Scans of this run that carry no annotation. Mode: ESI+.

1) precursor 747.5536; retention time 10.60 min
|Mass|Relative intensity|
|:-:|:-:|
|207.099|853|
|319.221|383|
|433.251|601|
|433.308|9999|
|434.312|2112|
|435.307|900|
|599.407|478|
|605.403|309|
|617.419|7880|
|618.424|2651|
|619.419|775|
|729.533|302|
|731.550|338|
|747.552|1908|

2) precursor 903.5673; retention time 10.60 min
|Mass|Relative intensity|
|:-:|:-:|
|460.222|2210|
|461.231|1196|
|492.251|2174|
|515.235|1077|
|519.238|3471|
|520.245|8988|
|521.247|4209|
|548.280|1615|
|593.273|1225|
|606.284|7621|
|607.292|3025|
|635.287|1655|
|886.560|2037|
|903.562|9999|

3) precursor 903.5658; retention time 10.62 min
|Mass|Relative intensity|
|:-:|:-:|
|460.230|2051|
|492.256|2097|
|505.231|1213|
|519.243|3078|
|520.250|9999|
|521.253|3039|
|548.280|1285|
|575.263|1227|
|593.282|1384|
|606.289|7753|
|607.294|2898|
|635.296|1534|
|886.573|1885|
|903.573|7563|

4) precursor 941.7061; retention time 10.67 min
|Mass|Relative intensity|
|:-:|:-:|
|461.358|1733|
|629.462|2074|
|684.493|2198|
|701.487|1842|
|713.492|2043|
|765.525|6454|
|766.533|2524|
|835.611|5473|
|836.606|2600|
|853.619|9999|
|854.619|6879|
|855.618|1872|
|923.694|1803|
|941.706|1911|

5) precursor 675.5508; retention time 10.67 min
|Mass|Relative intensity|
|:-:|:-:|
|191.105|464|
|191.183|499|
|209.045|464|
|221.217|399|
|239.243|414|
|300.318|392|
|356.388|820|
|396.444|456|
|547.460|428|
|577.539|449|
|590.641|478|
|672.655|399|
|673.483|571|
|675.554|9999|

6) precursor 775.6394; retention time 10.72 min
|Mass|Relative intensity|
|:-:|:-:|
|188.080|343|
|245.183|373|
|257.116|343|
|275.158|386|
|451.349|545|
|453.467|521|
|475.372|429|
|517.336|416|
|549.340|441|
|551.289|404|
|600.532|380|
|737.608|508|
|773.504|723|
|775.640|9999|

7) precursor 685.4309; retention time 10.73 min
|Mass|Relative intensity|
|:-:|:-:|
|96.077|660|
|133.103|549|
|167.040|604|
|196.107|502|
|213.167|493|
|396.375|577|
|570.376|660|
|683.651|660|
|685.437|9999|

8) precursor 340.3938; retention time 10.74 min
|Mass|Relative intensity|
|:-:|:-:|
|121.064|549|
|174.030|540|
|191.993|586|
|206.196|577|
|340.393|9999|

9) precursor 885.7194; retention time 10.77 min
|Mass|Relative intensity|
|:-:|:-:|
|335.219|2345|
|449.285|2937|
|548.426|2401|
|646.503|2147|
|715.589|2457|
|745.598|2683|
|746.607|2090|
|769.644|2147|
|797.638|9999|
|798.631|5058|
|827.540|2175|
|867.714|7089|
|868.702|6469|
|885.727|8842|

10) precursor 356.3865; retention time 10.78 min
|Mass|Relative intensity|
|:-:|:-:|
|160.174|291|
|233.010|342|
|244.242|258|
|268.297|435|
|287.322|283|
|294.307|245|
|310.348|566|
|311.361|275|
|338.371|482|
|354.370|900|
|354.408|9999|

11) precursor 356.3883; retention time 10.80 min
|Mass|Relative intensity|
|:-:|:-:|
|124.051|331|
|212.236|289|
|228.259|335|
|229.093|303|
|237.118|368|
|254.287|496|
|272.293|303|
|282.304|244|
|300.320|717|
|310.345|1456|
|311.341|395|
|338.377|345|
|354.409|9999|

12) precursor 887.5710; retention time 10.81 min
|Mass|Relative intensity|
|:-:|:-:|
|109.104|878|
|335.228|1075|
|449.287|1290|
|461.350|1103|
|541.382|757|
|611.465|776|
|797.628|1869|
|798.635|2196|
|855.555|785|
|867.719|1841|
|868.695|1149|
|869.719|785|
|885.698|1533|
|887.563|9999|

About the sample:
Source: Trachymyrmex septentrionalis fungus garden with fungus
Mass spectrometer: maXis
Study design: Fungus gardens of the ant Trachymyrmex septentrionalis colonized with the fungal strain JKS1884 were deconstructed into many sub-samples and extracted for metabolomics. The design maps chemistry across fungus garden pieces, with ants, blanks and standards as controls.
Sample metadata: strain: JKS1884; extract: dichloromethane-methanol 2:1; method: C18 reverse phase, ESI positive, maXis Q-TOF; material: fungus garden
Data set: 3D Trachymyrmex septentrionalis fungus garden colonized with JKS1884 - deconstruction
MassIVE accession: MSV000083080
